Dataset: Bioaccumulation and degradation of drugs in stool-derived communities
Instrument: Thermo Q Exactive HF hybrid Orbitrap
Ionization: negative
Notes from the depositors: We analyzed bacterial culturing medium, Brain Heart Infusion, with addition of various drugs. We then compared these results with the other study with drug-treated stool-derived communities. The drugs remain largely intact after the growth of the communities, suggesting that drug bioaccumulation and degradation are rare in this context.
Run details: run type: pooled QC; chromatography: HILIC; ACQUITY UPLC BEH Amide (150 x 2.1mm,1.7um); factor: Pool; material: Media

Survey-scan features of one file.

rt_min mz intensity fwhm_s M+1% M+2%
2.38 346.162 1.5e5 2 - -
2.38 286.141 1.4e5 3 - -
2.38 492.257 1.4e5 2 - -
2.38 179.011 1.4e5 4 - -
2.39 266.088 9.4e5 2 - -
2.39 256.059 8.7e5 2 - -
2.39 254.067 7.0e5 2 20 -
2.39 545.283 6.8e5 2 28 -
2.39 189.040 5.2e5 2 - -
2.39 366.046 4.9e5 2 - -
2.39 350.172 4.5e5 2 - -
2.39 354.126 3.9e5 2 - -
2.39 371.230 3.8e5 3 - -
2.39 172.061 3.6e5 2 - -
2.39 220.082 3.4e5 3 - -
2.39 275.089 3.0e5 3 - -
2.39 311.108 3.0e5 1 - -
2.39 501.305 2.7e5 2 - -
2.39 258.056 2.6e5 2 - -
2.39 242.052 2.2e5 2 - -
2.39 356.123 2.2e5 1 - -
2.39 226.065 2.1e5 3 - -
2.39 352.164 2.1e5 3 - -
2.39 235.072 2.0e5 2 - -
2.39 338.167 1.8e5 3 - -
2.39 289.141 1.7e5 2 - -
2.39 174.077 1.7e5 3 - -
2.39 615.315 1.7e5 2 - -
2.39 240.099 1.6e5 2 - -
2.39 243.146 1.6e5 3 - -
2.39 429.272 1.4e5 3 - -
2.39 130.050 1.3e5 9 - -
2.39 413.241 1.3e5 2 - -
2.39 304.097 1.3e5 1 - -
2.39 427.176 1.4e6 2 21 -
2.39 296.099 9.1e5 2 - -
2.39 279.135 9.1e5 2 16 -
2.39 551.284 8.3e5 2 23 -
2.39 364.128 5.9e5 4 15 36
2.39 241.094 5.8e5 4 11 -
2.39 819.427 5.5e5 2 42 -
2.39 399.164 4.5e5 2 - -
2.39 201.124 4.2e5 2 - -
2.39 387.150 4.1e5 2 - -
2.39 324.193 3.5e5 3 - -
2.39 453.236 3.3e5 2 - -
2.39 132.867 3.0e5 3 - -
2.39 283.069 3.0e5 2 - -
2.39 395.167 2.9e5 2 - -
2.39 427.256 2.8e5 3 - -
2.39 211.072 2.2e5 3 - -
2.39 246.088 1.8e5 2 - -
2.39 74.024 1.8e5 2 - -
2.39 152.048 1.4e5 3 - -
2.40 344.219 1.2e6 4 17 -
2.40 188.056 7.9e5 6 10 -
2.40 174.040 7.4e5 5 - -
2.40 633.326 5.0e5 4 33 -
2.40 298.177 2.8e5 4 - -
2.40 313.114 2.0e5 6 - -
2.40 525.305 1.8e5 3 - -
2.40 440.252 1.6e5 4 - -
2.41 226.131 6.1e5 2 - -
2.41 534.297 4.6e5 2 - -
2.41 514.325 1.9e5 2 - -
2.41 272.136 1.5e5 3 - -
2.41 264.055 1.4e5 3 - -
2.42 71.544 1.3e5 3 - -
2.42 573.362 1.1e6 2 28 -
2.42 406.220 1.1e6 2 20 -
2.42 728.346 9.5e5 2 37 13
2.42 310.078 9.1e5 3 - -
2.42 502.325 8.4e5 2 20 -
2.42 115.920 5.8e5 2 - -
2.42 157.061 3.6e5 3 - -
2.42 417.199 3.3e5 2 - -
2.42 431.288 2.8e5 2 - -
2.42 137.986 2.7e5 3 - -
2.42 329.133 2.2e5 2 - -
2.42 374.087 2.1e5 2 - -
2.42 100.003 1.8e5 3 - -
2.42 337.126 1.5e5 3 - -
2.43 219.044 7.4e5 3 - -
2.43 356.183 6.0e5 5 - -
2.43 335.183 2.8e5 2 - -
2.43 349.173 2.5e5 3 - -
2.43 251.117 1.9e5 2 - -
2.43 368.120 1.7e5 4 - -
2.43 399.108 1.5e5 2 - -
2.43 447.246 1.3e5 3 - -
2.44 146.045 7.7e5 2 - -
2.44 387.225 7.5e5 3 20 -
2.44 202.072 6.7e5 3 - -
2.44 241.083 3.2e5 3 - -
2.44 343.199 3.2e5 6 - -
2.44 516.250 2.8e5 2 - -
2.44 370.137 2.7e5 3 - -
2.44 513.304 2.2e5 2 - -
2.44 272.125 2.1e5 2 - -
2.44 126.055 1.6e5 2 - -
2.44 159.029 1.6e5 4 - -
2.44 326.109 1.5e5 2 - -
2.44 386.103 1.4e5 3 - -
2.44 202.997 1.4e5 3 - -
2.44 836.432 1.4e5 2 - -
2.45 187.941 1.4e6 4 - -
2.45 332.998 1.2e6 2 14 -
2.45 328.107 9.7e5 2 13 -
2.45 232.931 7.1e5 4 24 -
2.45 277.119 6.7e5 3 12 -
2.45 355.163 6.5e5 2 12 -
2.45 293.974 6.4e5 3 - -
2.45 448.231 6.1e5 2 - -
2.45 334.978 5.2e5 2 - -
2.45 301.141 5.1e5 3 - -
2.45 257.114 4.6e5 4 16 -
2.45 176.002 3.6e5 3 - -
2.45 98.024 3.4e5 3 - -
2.45 369.178 3.2e5 5 - -
2.45 193.073 2.9e5 2 - -
2.45 351.060 2.9e5 2 - -
2.45 201.051 2.7e5 6 - -
2.45 397.019 2.6e5 2 - -
2.45 274.120 2.5e5 3 - -
2.45 243.099 2.5e5 2 - -
2.45 237.099 2.2e5 2 - -
2.45 371.230 2.1e5 5 - -
2.45 233.930 2.1e5 4 - -
2.45 367.105 2.0e5 4 - -
2.45 147.029 1.9e5 4 - -
2.45 287.968 1.9e5 2 - -
2.45 793.412 1.8e5 2 - -
2.45 273.088 1.7e5 3 - -
2.45 469.231 1.7e5 2 - -
2.45 391.139 1.6e5 2 - -
2.45 267.010 1.6e5 6 - -
2.45 186.933 1.6e5 4 - -
2.45 284.045 1.4e5 4 - -
2.45 356.066 1.4e5 4 - -
2.45 212.056 1.4e5 2 - -
2.45 185.093 1.4e5 3 - -
2.45 273.109 1.3e5 6 - -
2.45 401.241 1.3e5 3 - -
2.45 315.120 1.3e5 4 - -
2.45 415.173 1.2e6 2 17 -
2.45 242.052 9.4e5 4 8 -
2.45 61.987 9.2e5 2 - -
2.45 259.049 6.8e5 2 - -
2.45 287.125 6.4e5 3 - -
2.45 302.136 5.7e5 3 - -
2.45 78.985 4.4e5 2 - -
2.45 229.937 3.8e5 4 - -
2.45 230.966 3.6e5 2 - -
2.45 303.989 3.6e5 3 - -
2.45 304.133 3.3e5 2 - -
2.45 335.073 2.8e5 2 - -
2.45 471.282 2.7e5 2 - -
2.45 156.093 2.6e5 2 - -
2.45 274.093 2.1e5 3 - -
2.45 247.969 1.9e5 2 - -
2.45 429.199 1.8e5 3 - -
2.45 158.045 1.6e5 5 - -
2.45 442.267 1.6e5 2 - -
2.45 218.960 1.5e5 3 - -
2.45 88.987 1.4e5 3 - -
2.45 387.060 1.4e5 3 - -
2.46 231.098 7.8e5 2 - -
2.46 187.072 7.7e5 2 - -
2.46 756.395 6.7e5 3 37 13
2.46 445.183 5.3e5 3 20 -
2.46 243.062 2.6e5 2 - -
2.46 617.276 2.3e5 3 - -
2.46 219.077 2.0e5 2 - -
2.46 249.019 1.7e5 4 - -
2.46 368.177 1.7e5 3 - -
2.46 316.115 1.6e5 3 - -
2.47 201.957 8.6e5 4 - -
2.47 366.180 5.6e5 3 - -
2.47 510.267 4.9e5 3 20 -
2.47 118.926 2.4e5 3 - -
2.47 213.957 1.9e5 4 - -
2.47 217.013 1.4e5 4 - -
2.47 142.050 1.1e6 3 - -
2.47 117.928 8.2e5 3 - -
2.47 61.987 7.7e5 2 - -
2.47 279.135 7.1e5 3 14 -
2.47 322.115 5.7e5 3 - -
2.47 134.894 5.4e5 4 - -
2.47 113.925 4.5e5 7 - -
2.47 376.188 4.3e5 3 - -
2.47 245.096 4.2e5 2 - -
2.47 272.162 3.8e5 3 - -
2.47 114.933 3.5e5 4 - -
2.47 364.011 3.5e5 3 - -
2.47 363.178 3.3e5 3 - -
2.47 194.905 3.2e5 3 - -
2.47 323.102 2.2e5 2 - -
2.47 459.199 2.2e5 2 - -
2.47 470.262 2.2e5 3 - -
2.47 235.926 1.8e5 6 - -
